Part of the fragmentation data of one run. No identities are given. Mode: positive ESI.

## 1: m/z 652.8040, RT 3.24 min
# mass/charge | RA
84.0445 | 17
84.0828 | 17
129.1010 | 93
147.1138 | 30
166.0849 | 21
205.1211 | 18
226.1192 | 40
229.1369 | 25
243.1355 | 25
244.0880 | 23
244.1299 | 32
258.1395 | 21
276.1496 | 23
301.1179 | 19
337.1021 | 21
389.2450 | 23
393.2051 | 18
413.1795 | 21
465.2339 | 18
520.3062 | 21
525.2650 | 23
531.2182 | 19
585.2593 | 32
632.3558 | 19
642.3528 | 18
649.3737 | 24
651.2958 | 19
652.8060 | 100

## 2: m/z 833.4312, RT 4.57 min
# mass/charge | RA
122.0959 | 9
157.0600 | 9
215.1365 | 14
229.1542 | 100
230.1613 | 12
261.1325 | 9
279.1331 | 11
342.2396 | 13
356.2164 | 13
453.2628 | 21
461.2335 | 11
475.2571 | 18
497.7657 | 10
505.3072 | 13
513.7610 | 10
552.3358 | 18
553.3374 | 10
561.8172 | 10
582.2655 | 9
614.3303 | 9
641.3707 | 9
644.8592 | 9
694.3621 | 9
714.3675 | 10
714.8903 | 9
729.3922 | 10
730.3870 | 11
830.4038 | 9

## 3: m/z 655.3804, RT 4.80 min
# mass/charge | RA
170.8425 | 18
187.0850 | 17
212.1000 | 41
215.1376 | 23
243.1311 | 39
244.0920 | 25
246.0928 | 33
259.1751 | 17
311.1494 | 17
325.1841 | 27
326.1910 | 22
358.1516 | 17
359.1757 | 41
425.2303 | 26
440.2742 | 32
442.2634 | 100
443.2581 | 46
444.2676 | 17
466.7829 | 18
472.2616 | 18
473.2596 | 24
520.7369 | 17
542.2248 | 23
543.3299 | 37
555.3468 | 23
556.3271 | 17
571.3292 | 37
622.3679 | 25

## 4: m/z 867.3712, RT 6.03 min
# mass/charge | RA
84.9783 | 4
102.0520 | 3
104.1065 | 3
129.1017 | 3
130.0453 | 3
181.0967 | 3
183.1113 | 4
185.1668 | 4
186.1229 | 5
202.0874 | 3
207.1159 | 3
268.1645 | 3
270.1800 | 4
335.2139 | 3
348.1884 | 3
379.9395 | 4
383.0106 | 4
437.1982 | 10
453.1675 | 100
454.1704 | 22
454.3600 | 3
455.1674 | 26
456.1635 | 5
489.2426 | 3
510.8992 | 3
574.3203 | 3
732.7292 | 3
749.1842 | 3

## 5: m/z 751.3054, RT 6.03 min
# mass/charge | RA
121.0897 | 8
143.0831 | 7
172.0764 | 6
215.1409 | 7
233.1507 | 6
243.1377 | 6
265.1165 | 7
277.1557 | 8
284.1281 | 6
314.1687 | 7
326.9921 | 7
336.1244 | 6
338.1021 | 6
339.2679 | 6
362.2815 | 12
381.2481 | 8
385.2314 | 6
437.1923 | 100
437.2502 | 11
438.1974 | 42
441.9710 | 7
446.2986 | 6
489.3394 | 7
504.2574 | 7
536.2556 | 6
565.9754 | 6
567.2297 | 7
605.8014 | 6

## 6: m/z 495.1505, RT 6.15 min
# mass/charge | RA
86.0997 | 9
88.0401 | 8
116.9843 | 6
135.1128 | 6
139.1140 | 6
140.0723 | 8
178.0096 | 5
184.0795 | 9
211.9705 | 10
219.2088 | 7
225.1378 | 10
238.9813 | 6
276.8176 | 6
279.1509 | 6
282.1882 | 6
298.8534 | 6
311.2546 | 27
312.2657 | 8
313.3169 | 6
314.2077 | 6
324.2446 | 6
392.0505 | 6
410.9415 | 7
432.2116 | 6
437.1900 | 100
437.5151 | 8
439.1993 | 8
440.2345 | 6

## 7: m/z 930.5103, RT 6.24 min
# mass/charge | RA
105.1109 | 16
133.9805 | 26
146.9852 | 14
187.0542 | 12
217.0800 | 15
234.1442 | 12
259.0982 | 12
276.8438 | 16
313.1863 | 13
414.2683 | 13
442.9869 | 15
457.2328 | 22
458.2349 | 15
481.3032 | 17
516.3004 | 100
517.3070 | 43
520.2288 | 12
531.2636 | 13
564.8695 | 18
595.2546 | 14
597.3370 | 12
709.3496 | 13
719.2368 | 15
744.5010 | 14
758.2324 | 12
791.0622 | 13
791.9178 | 14
809.0873 | 14

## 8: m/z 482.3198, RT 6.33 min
# mass/charge | RA
46.9432 | 7
79.0581 | 5
86.0942 | 7
98.9867 | 6
104.1055 | 5
116.0443 | 7
118.1437 | 8
124.9975 | 30
135.0035 | 6
147.1081 | 5
163.0149 | 7
184.0731 | 100
184.1032 | 15
185.0733 | 12
193.0446 | 5
218.1121 | 5
241.9959 | 6
244.9799 | 8
246.3009 | 6
267.9852 | 4
309.0488 | 7
310.2416 | 7
311.2556 | 7
319.9558 | 6
337.0966 | 12
337.1819 | 6
416.0179 | 5
480.2525 | 5

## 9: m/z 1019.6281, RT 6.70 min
# mass/charge | RA
104.1091 | 7
183.9220 | 6
184.0728 | 33
185.0785 | 8
211.1406 | 6
244.0881 | 6
244.1361 | 7
309.6750 | 6
339.2909 | 19
368.3317 | 5
452.2483 | 6
459.2548 | 6
478.3165 | 5
496.3412 | 100
497.3425 | 31
498.3490 | 14
499.2503 | 6
509.2718 | 6
518.3267 | 8
519.3253 | 6
546.2830 | 5
568.2640 | 13
568.3351 | 8
569.2592 | 9
584.2628 | 6
631.2117 | 6
741.4132 | 6
1016.6750 | 6

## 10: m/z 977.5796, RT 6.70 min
# mass/charge | RA
101.0704 | 10
115.8475 | 10
184.0693 | 13
193.8135 | 10
203.0509 | 11
282.2750 | 10
297.0759 | 10
313.2704 | 43
339.2904 | 17
340.2921 | 15
348.9494 | 10
357.9637 | 15
419.2359 | 11
436.2820 | 12
437.2891 | 14
454.2417 | 15
454.2921 | 100
456.2898 | 11
499.1994 | 10
507.2574 | 11
518.3242 | 18
519.3310 | 10
524.2587 | 10
526.3454 | 11
569.3341 | 16
706.1666 | 13
708.1320 | 10
922.0658 | 10

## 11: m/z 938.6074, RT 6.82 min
# mass/charge | RA
146.9823 | 3
339.2828 | 2
485.2626 | 16
486.2641 | 3
522.3522 | 3
544.3361 | 100
544.4130 | 2
545.3394 | 33
546.3423 | 7

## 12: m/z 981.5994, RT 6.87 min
# mass/charge | RA
104.1075 | 9
162.9614 | 11
184.0748 | 20
185.0803 | 10
217.1416 | 11
392.2943 | 9
419.2357 | 9
441.2526 | 9
459.2444 | 26
480.3030 | 11
496.3459 | 11
497.3577 | 14
502.1037 | 9
502.2877 | 68
503.2906 | 28
504.2830 | 10
518.3211 | 21
522.3557 | 14
522.4189 | 10
523.3666 | 10
541.2532 | 9
544.3361 | 100
545.3365 | 28
546.2788 | 13
546.3495 | 16
547.2894 | 17
922.0229 | 11
923.5063 | 9

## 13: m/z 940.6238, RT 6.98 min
# mass/charge | RA
51.0684 | 6
104.1075 | 11
104.1329 | 5
140.0745 | 6
232.0228 | 6
270.9909 | 5
279.1174 | 5
300.1570 | 5
350.8679 | 6
353.2737 | 6
370.2134 | 5
463.2078 | 8
464.3251 | 5
479.2035 | 5
485.2621 | 22
486.2643 | 7
503.3203 | 6
504.3388 | 9
505.3427 | 7
512.2704 | 5
540.2222 | 5
544.3361 | 100
545.2283 | 5
545.3408 | 50
546.1896 | 5
546.3415 | 7
593.4034 | 5
627.3117 | 5

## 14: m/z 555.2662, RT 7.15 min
# mass/charge | RA
98.9809 | 17
109.0998 | 14
124.9392 | 14
146.9856 | 11
184.0703 | 12
198.9755 | 100
199.0007 | 23
199.9778 | 27
210.0155 | 12
216.9854 | 17
222.1944 | 11
230.0921 | 12
243.0859 | 15
282.8530 | 15
286.1321 | 11
337.0946 | 11
353.3039 | 11
370.2569 | 11
376.2828 | 14
397.1443 | 11
437.2363 | 14
448.3925 | 11
463.2232 | 78
464.2210 | 14
465.2243 | 16
496.2758 | 11
531.3556 | 11
555.2676 | 53

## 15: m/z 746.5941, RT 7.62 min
# mass/charge | RA
120.0812 | 13
129.1017 | 11
140.8992 | 11
169.0984 | 9
184.0741 | 100
185.0709 | 13
198.9754 | 9
201.1150 | 9
212.0398 | 11
247.2411 | 10
274.1877 | 10
300.0538 | 9
350.8271 | 10
385.2626 | 9
443.1001 | 11
516.1924 | 9
526.9747 | 9
529.2131 | 11
529.7620 | 10
532.3633 | 9
533.3755 | 12
569.2911 | 9
603.5449 | 18
604.5282 | 13
605.5558 | 17
608.3434 | 11
732.3795 | 9
744.5827 | 10

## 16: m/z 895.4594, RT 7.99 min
# mass/charge | RA
138.9264 | 14
184.0730 | 10
185.1452 | 9
204.0804 | 9
212.0862 | 8
247.9731 | 10
257.1852 | 11
264.1722 | 11
334.1993 | 10
377.2639 | 22
378.2691 | 9
381.0486 | 10
399.9779 | 10
401.2641 | 100
401.3387 | 11
402.2707 | 26
402.3443 | 11
418.2391 | 11
478.1903 | 8
514.3334 | 8
515.2556 | 9
521.2134 | 8
588.6049 | 11
638.4943 | 9
708.2863 | 11
737.3536 | 8
749.5327 | 8
857.4061 | 9

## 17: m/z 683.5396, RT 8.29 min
# mass/charge | RA
129.1038 | 4
134.0241 | 5
138.0537 | 5
140.0673 | 4
170.1131 | 4
215.1307 | 5
217.0711 | 5
229.9531 | 5
243.9356 | 6
305.1228 | 5
337.1073 | 8
339.1778 | 4
349.0975 | 5
351.2253 | 4
353.2651 | 100
354.2681 | 41
354.3242 | 9
355.2702 | 11
377.2548 | 5
403.2807 | 4
424.9899 | 4
427.2892 | 5
453.3560 | 5
472.2011 | 5
509.3004 | 5
560.9781 | 5
606.4469 | 5
629.3293 | 5

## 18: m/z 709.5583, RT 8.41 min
# mass/charge | RA
184.0717 | 4
345.0572 | 2
349.2079 | 5
350.2170 | 3
350.2574 | 2
353.2661 | 100
354.2685 | 22
355.2708 | 7
356.2706 | 4
379.2809 | 88
380.2835 | 24
381.2842 | 3

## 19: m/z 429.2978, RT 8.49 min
# mass/charge | RA
105.0701 | 5
109.0997 | 7
140.1426 | 5
147.1153 | 5
156.9303 | 6
186.1499 | 7
198.2216 | 6
214.1638 | 6
218.2031 | 6
219.1673 | 5
220.8391 | 6
239.1100 | 5
241.0258 | 4
270.2255 | 5
300.1568 | 4
303.3025 | 6
311.2937 | 4
324.2835 | 6
327.1284 | 6
339.2217 | 4
340.0900 | 5
348.2030 | 4
424.4450 | 3
429.2962 | 100

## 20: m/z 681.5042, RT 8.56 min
# mass/charge | RA
83.0832 | 12
119.0833 | 11
135.0245 | 10
135.1125 | 10
146.9852 | 10
149.1379 | 14
152.0114 | 13
153.1015 | 15
162.0591 | 11
184.0690 | 30
196.9782 | 9
255.0820 | 9
273.1137 | 14
323.1461 | 16
325.2111 | 100
325.2651 | 21
326.2200 | 23
327.2227 | 13
338.1645 | 11
349.2015 | 12
351.2216 | 12
359.1564 | 10
365.1259 | 10
379.2769 | 15
489.2202 | 11
495.4085 | 11
496.4134 | 11
664.3580 | 11

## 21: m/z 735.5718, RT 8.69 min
# mass/charge | RA
76.9879 | 4
84.9141 | 6
86.0952 | 5
95.0862 | 4
141.1633 | 4
158.9702 | 4
177.0691 | 5
184.0735 | 100
185.0734 | 5
185.0956 | 5
200.9232 | 5
207.0271 | 5
226.9605 | 4
233.0260 | 4
244.9550 | 4
279.2634 | 4
287.1853 | 4
299.1176 | 5
316.1765 | 5
352.1684 | 4
369.1977 | 4
379.2838 | 40
380.2819 | 7
405.3259 | 5
432.8781 | 4
591.5740 | 4
694.0051 | 4
735.5758 | 5

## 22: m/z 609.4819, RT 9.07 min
# mass/charge | RA
63.9555 | 7
138.0653 | 7
147.0214 | 8
150.1348 | 6
176.0678 | 5
179.9853 | 7
184.0729 | 7
184.8970 | 7
204.1112 | 6
250.2505 | 6
261.1337 | 5
262.2537 | 11
264.2654 | 5
270.1469 | 5
273.1415 | 6
299.1552 | 7
304.1684 | 6
326.2515 | 7
327.2259 | 100
328.2274 | 25
329.2364 | 5
366.3041 | 5
411.1622 | 6
529.3953 | 5
553.3627 | 13
573.4147 | 7
606.6766 | 5
607.3558 | 5

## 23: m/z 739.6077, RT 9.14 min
# mass/charge | RA
107.0848 | 3
120.9650 | 3
124.0077 | 4
184.0734 | 24
185.0760 | 4
196.8751 | 3
226.9637 | 4
324.2622 | 3
337.1026 | 6
345.1718 | 4
351.2255 | 3
378.3834 | 3
381.2977 | 100
382.2996 | 36
382.4467 | 3
383.0495 | 4
383.3014 | 8
384.2955 | 4
385.2351 | 4
387.2472 | 3
406.2078 | 4
433.2176 | 3
467.2511 | 4
557.4576 | 4
599.5109 | 4
603.5283 | 4
736.4575 | 3
737.4853 | 4

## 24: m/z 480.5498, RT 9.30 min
# mass/charge | RA
80.9482 | 14
89.9397 | 14
132.1027 | 16
133.0801 | 12
158.9666 | 10
172.0790 | 10
173.0766 | 10
184.8943 | 12
189.0826 | 12
205.1040 | 11
222.8676 | 11
236.2296 | 18
240.8595 | 11
242.8442 | 10
255.0950 | 10
268.1971 | 10
276.0078 | 14
283.0570 | 13
337.0983 | 16
339.2917 | 11
349.1982 | 11
351.2220 | 10
353.2964 | 14
355.0697 | 11
361.1752 | 11
406.4003 | 11
448.9442 | 10
480.5479 | 100

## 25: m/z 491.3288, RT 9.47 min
# mass/charge | RA
120.0768 | 59
121.0824 | 58
135.0017 | 53
151.0180 | 73
161.9707 | 53
166.0874 | 45
176.0654 | 43
186.1473 | 43
199.0398 | 54
205.2519 | 47
206.0657 | 100
210.0817 | 43
236.0767 | 43
240.2715 | 99
255.2536 | 61
298.2527 | 86
298.2950 | 64
299.2588 | 43
309.2272 | 51
327.9093 | 46
343.3195 | 52
344.1532 | 58
351.7696 | 47
388.3177 | 52
419.2278 | 45
447.2102 | 50
474.3247 | 63
478.5509 | 66

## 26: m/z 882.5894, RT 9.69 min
# mass/charge | RA
116.0379 | 28
184.0755 | 100
242.9153 | 18
245.1605 | 26
249.2517 | 18
266.2536 | 17
281.9808 | 24
305.9799 | 39
335.9712 | 19
385.2702 | 19
505.3425 | 25
519.4944 | 18
562.2220 | 26
601.5080 | 39
602.5079 | 20
603.5402 | 39
643.1788 | 18
654.5721 | 18
665.5064 | 19
681.4989 | 25
750.5175 | 20
756.5692 | 22
768.7125 | 28
819.5947 | 18
821.6227 | 28
878.7263 | 24
880.4846 | 27
882.5909 | 95

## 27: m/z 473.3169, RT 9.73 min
# mass/charge | RA
89.0219 | 5
116.9217 | 4
127.0790 | 4
134.9993 | 4
135.1148 | 4
147.1177 | 4
178.8431 | 4
202.9004 | 4
225.2178 | 4
230.0948 | 5
249.0655 | 29
250.0703 | 14
266.1335 | 4
266.3021 | 4
302.1472 | 4
305.1307 | 46
306.1328 | 8
307.1330 | 9
307.2132 | 4
312.3845 | 4
337.1197 | 4
361.1480 | 4
361.1907 | 100
362.1927 | 18
363.1970 | 12
417.2581 | 13
471.3197 | 5
473.3145 | 6

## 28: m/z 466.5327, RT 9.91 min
# mass/charge | RA
139.0738 | 25
154.0819 | 11
161.1316 | 14
166.1410 | 12
189.8100 | 11
204.0572 | 14
207.0898 | 15
209.1144 | 12
214.2451 | 12
242.2907 | 12
243.2869 | 10
244.2925 | 13
254.9738 | 12
267.1363 | 14
268.2877 | 10
281.8036 | 11
284.8072 | 15
300.0498 | 10
351.1989 | 10
376.9225 | 10
377.2274 | 11
386.2028 | 11
388.8678 | 10
409.2055 | 14
445.7143 | 13
457.9000 | 11
464.4786 | 10
466.5316 | 100

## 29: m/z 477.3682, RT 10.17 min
# mass/charge | RA
87.9728 | 21
104.0112 | 24
107.9669 | 23
120.9868 | 26
121.1049 | 26
135.0017 | 23
140.0711 | 25
140.9604 | 20
147.9967 | 24
184.8867 | 23
194.0486 | 20
204.1086 | 21
221.1317 | 27
228.2340 | 23
228.2640 | 23
242.2771 | 21
242.8508 | 23
255.1201 | 22
256.2656 | 100
310.1121 | 21
326.3416 | 21
339.0534 | 21
347.6802 | 23
371.3782 | 29
390.0962 | 25
425.4491 | 21
440.8013 | 26
441.3148 | 21

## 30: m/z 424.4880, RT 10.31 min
# mass/charge | RA
82.9474 | 10
85.1048 | 10
119.0509 | 10
123.1172 | 8
142.8954 | 9
158.9616 | 8
162.0485 | 10
162.9056 | 9
163.0007 | 11
195.9808 | 11
198.8577 | 8
212.0543 | 8
213.0135 | 10
218.9145 | 8
219.0233 | 8
236.9144 | 8
251.1227 | 9
252.8710 | 8
272.0589 | 10
275.0673 | 9
286.3070 | 8
288.9366 | 8
301.1533 | 12
345.1756 | 10
365.0540 | 10
366.2438 | 10
419.2560 | 9
424.4883 | 100

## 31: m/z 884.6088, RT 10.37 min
# mass/charge | RA
59.0673 | 10
147.9872 | 8
184.0730 | 8
185.0749 | 9
190.0214 | 9
208.8907 | 10
247.9105 | 11
283.0168 | 8
284.0143 | 10
291.2085 | 8
298.9667 | 8
305.9895 | 10
345.9591 | 10
350.2577 | 10
361.1072 | 8
443.3179 | 9
452.9291 | 10
454.8858 | 8
518.6932 | 9
573.5014 | 11
584.8443 | 10
604.2662 | 11
717.4525 | 9
734.5170 | 8
741.5701 | 8
756.5475 | 10
767.5781 | 9
884.6019 | 100

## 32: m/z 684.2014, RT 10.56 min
# mass/charge | RA
109.9943 | 14
167.0560 | 16
202.1393 | 14
209.0252 | 14
222.0843 | 14
225.0428 | 47
227.0262 | 18
239.0928 | 41
240.1035 | 25
252.3144 | 16
287.0132 | 21
299.0585 | 27
300.0593 | 20
341.0215 | 35
352.7950 | 14
355.0703 | 72
356.0642 | 22
357.0456 | 14
359.0269 | 100
360.0241 | 54
361.0227 | 25
404.2102 | 16
411.1540 | 14
429.0878 | 59
430.0843 | 23
431.0848 | 17
458.9725 | 15
495.4035 | 14

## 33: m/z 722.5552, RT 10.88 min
# mass/charge | RA
87.0445 | 23
115.0745 | 12
128.9530 | 14
167.1400 | 14
173.1607 | 12
184.0755 | 30
216.9212 | 11
226.9464 | 11
234.0263 | 12
234.1754 | 12
315.1746 | 11
322.8722 | 11
349.2399 | 12
381.9076 | 11
382.7822 | 14
397.2641 | 11
406.1930 | 11
439.2141 | 11
460.2959 | 11
517.8301 | 11
536.5891 | 12
551.3826 | 13
582.3485 | 13
583.5004 | 12
588.5292 | 12
647.5947 | 11
679.4580 | 18
722.5593 | 100

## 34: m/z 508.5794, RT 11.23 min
# mass/charge | RA
133.0844 | 10
135.0062 | 12
137.1302 | 14
158.0203 | 10
162.0489 | 11
166.1000 | 12
176.0625 | 10
177.1007 | 10
212.0047 | 9
212.0481 | 11
216.9216 | 10
221.1611 | 11
225.2386 | 11
254.3140 | 14
255.2818 | 11
256.0797 | 13
256.9807 | 11
264.2686 | 9
270.3141 | 10
286.3233 | 11
286.9829 | 11
318.1447 | 9
364.2031 | 11
505.5129 | 12
506.2897 | 11
506.3554 | 13
506.5329 | 11
508.5765 | 100

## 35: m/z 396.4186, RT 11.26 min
# mass/charge | RA
111.0497 | 13
116.1057 | 15
135.0121 | 21
137.0977 | 16
158.1404 | 12
158.9714 | 12
176.9817 | 14
187.1611 | 12
190.0238 | 18
190.0594 | 13
190.9017 | 12
195.0133 | 13
208.8912 | 13
210.0930 | 15
226.9559 | 12
230.0375 | 13
244.1156 | 12
245.1696 | 12
256.2611 | 11
261.0631 | 13
296.1563 | 13
306.1340 | 12
310.3115 | 15
311.1595 | 14
335.1734 | 13
337.2182 | 22
384.2873 | 14
396.4188 | 100

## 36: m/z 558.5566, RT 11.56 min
# mass/charge | RA
80.9463 | 16
90.9794 | 11
135.0016 | 23
158.9614 | 12
176.0705 | 11
189.9252 | 13
208.8875 | 15
216.9203 | 25
218.9195 | 24
226.9516 | 17
266.0913 | 12
266.8864 | 12
270.9351 | 11
286.9696 | 13
294.8354 | 12
296.0005 | 11
299.0110 | 12
301.1357 | 12
307.9279 | 13
345.0755 | 13
355.1815 | 12
356.0775 | 11
370.8878 | 11
378.9749 | 11
458.0833 | 12
526.3993 | 11
556.3637 | 13
558.5579 | 100

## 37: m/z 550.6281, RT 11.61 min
# mass/charge | RA
95.0805 | 14
134.0174 | 14
140.9016 | 11
141.0928 | 11
163.9984 | 11
186.9050 | 13
204.9845 | 13
213.0166 | 17
216.9215 | 19
218.9260 | 14
233.0295 | 11
238.8830 | 13
253.8869 | 11
254.2735 | 11
263.9624 | 15
282.3111 | 12
285.2889 | 12
298.0396 | 12
310.3086 | 13
320.1590 | 14
349.2095 | 12
353.8423 | 11
369.0380 | 12
422.4740 | 12
494.5563 | 13
510.9805 | 12
547.4592 | 12
550.6238 | 100

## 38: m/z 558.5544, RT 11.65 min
# mass/charge | RA
63.8887 | 20
90.9812 | 17
110.0693 | 20
133.0912 | 20
135.0015 | 18
186.9941 | 18
190.0209 | 19
216.9232 | 51
218.9210 | 18
226.9518 | 43
228.9231 | 18
243.9384 | 18
270.9708 | 22
271.9894 | 17
286.9828 | 18
295.9182 | 17
314.8697 | 20
338.9541 | 18
354.9752 | 27
385.7302 | 18
414.2616 | 19
420.8625 | 21
432.2119 | 19
451.8922 | 22
540.2073 | 17
544.7494 | 17
556.3073 | 22
558.5574 | 100

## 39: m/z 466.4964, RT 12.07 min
# mass/charge | RA
88.0772 | 7
90.9794 | 7
102.0941 | 9
116.1085 | 7
135.0052 | 7
137.1303 | 8
195.1521 | 7
195.9778 | 9
205.1863 | 7
206.8955 | 7
211.0392 | 8
226.2812 | 7
239.1377 | 9
242.2500 | 22
243.2534 | 8
243.3004 | 11
248.9786 | 9
256.2698 | 9
257.2678 | 7
262.8714 | 7
268.3139 | 7
285.8090 | 7
297.3427 | 10
381.8517 | 7
418.4500 | 7
424.4326 | 7
452.1884 | 7
466.4980 | 100

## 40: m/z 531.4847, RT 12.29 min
# mass/charge | RA
49.9032 | 12
87.9748 | 13
89.0614 | 15
90.9779 | 14
98.9828 | 15
104.0084 | 16
132.9906 | 15
146.8552 | 15
158.1405 | 15
158.9623 | 22
161.0183 | 14
162.0548 | 14
189.0197 | 11
190.0240 | 16
219.9333 | 13
223.9580 | 13
226.9487 | 19
228.1933 | 11
233.1932 | 19
238.9043 | 11
284.2890 | 12
289.2171 | 10
310.8303 | 11
317.9825 | 10
337.1383 | 13
390.7878 | 12
409.1700 | 10
531.4859 | 100

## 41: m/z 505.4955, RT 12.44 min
# mass/charge | RA
91.8882 | 68
106.0732 | 59
135.0056 | 70
138.9079 | 53
139.1141 | 43
149.1310 | 45
161.1372 | 44
162.9997 | 41
163.0226 | 55
163.1470 | 46
176.0683 | 100
184.8845 | 45
189.1648 | 50
222.9658 | 49
235.9611 | 49
237.0494 | 61
242.8445 | 45
281.2875 | 53
282.2786 | 55
283.1075 | 41
303.0298 | 60
329.2143 | 41
371.1591 | 42
375.3507 | 41
384.3857 | 53
445.4052 | 47
503.2677 | 53
503.3535 | 54

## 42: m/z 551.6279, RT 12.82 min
# mass/charge | RA
90.9756 | 18
117.0937 | 27
148.9316 | 20
153.0941 | 19
158.9651 | 21
190.9704 | 22
216.8397 | 21
216.9238 | 19
223.9487 | 18
226.2393 | 21
230.9821 | 18
233.0289 | 22
242.8467 | 20
256.2675 | 18
263.9554 | 21
282.3149 | 88
284.3288 | 19
298.3032 | 20
311.8878 | 21
313.2791 | 18
314.3516 | 19
398.4282 | 20
434.5214 | 22
507.5252 | 17
548.3514 | 20
548.8542 | 22
549.2875 | 21
551.6302 | 100

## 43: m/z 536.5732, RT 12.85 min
# mass/charge | RA
80.9498 | 12
90.9770 | 13
96.9169 | 12
135.0044 | 11
158.9637 | 12
162.9948 | 12
176.0598 | 13
216.9243 | 13
218.9257 | 13
226.9482 | 12
253.9272 | 15
254.2822 | 27
256.2530 | 13
262.9935 | 12
264.2736 | 23
268.2941 | 11
281.2877 | 24
281.3108 | 13
282.2790 | 100
282.3209 | 12
284.2941 | 30
299.3003 | 24
300.3079 | 12
336.3641 | 12
438.2334 | 12
495.5272 | 12
520.5840 | 12
536.5753 | 59

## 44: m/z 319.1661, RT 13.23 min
# mass/charge | RA
71.9201 | 14
107.0600 | 14
135.0872 | 11
158.0805 | 11
161.0889 | 12
162.0997 | 15
173.0922 | 11
184.8882 | 12
187.1168 | 13
197.0843 | 14
200.8190 | 13
211.0913 | 12
212.1096 | 26
213.1144 | 61
214.1172 | 11
217.1151 | 13
224.0144 | 11
236.1035 | 13
237.0428 | 14
237.1085 | 46
238.1142 | 13
239.1071 | 12
242.0702 | 13
263.1146 | 20
278.1397 | 23
279.1458 | 23
288.1126 | 12
319.1664 | 100

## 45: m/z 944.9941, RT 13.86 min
# mass/charge | RA
148.0353 | 68
189.0659 | 72
217.0446 | 54
465.3059 | 61
611.9270 | 40
613.9990 | 40
616.6273 | 38
625.0922 | 74
628.6409 | 50
634.8320 | 57
667.8514 | 48
700.5714 | 54
704.8503 | 40
738.0272 | 44
771.3263 | 44
786.8512 | 48
789.6138 | 50
797.5041 | 56
805.8229 | 56
823.9075 | 72
833.6822 | 44
834.1300 | 50
846.7797 | 39
860.0609 | 51
861.4839 | 56
869.6484 | 60
894.1290 | 62
944.9859 | 100

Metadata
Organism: Homo sapiens
Acquired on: maXis
Method: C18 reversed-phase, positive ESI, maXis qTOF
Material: sputum
Data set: Cross Sectional CF Sputum Samples
Repository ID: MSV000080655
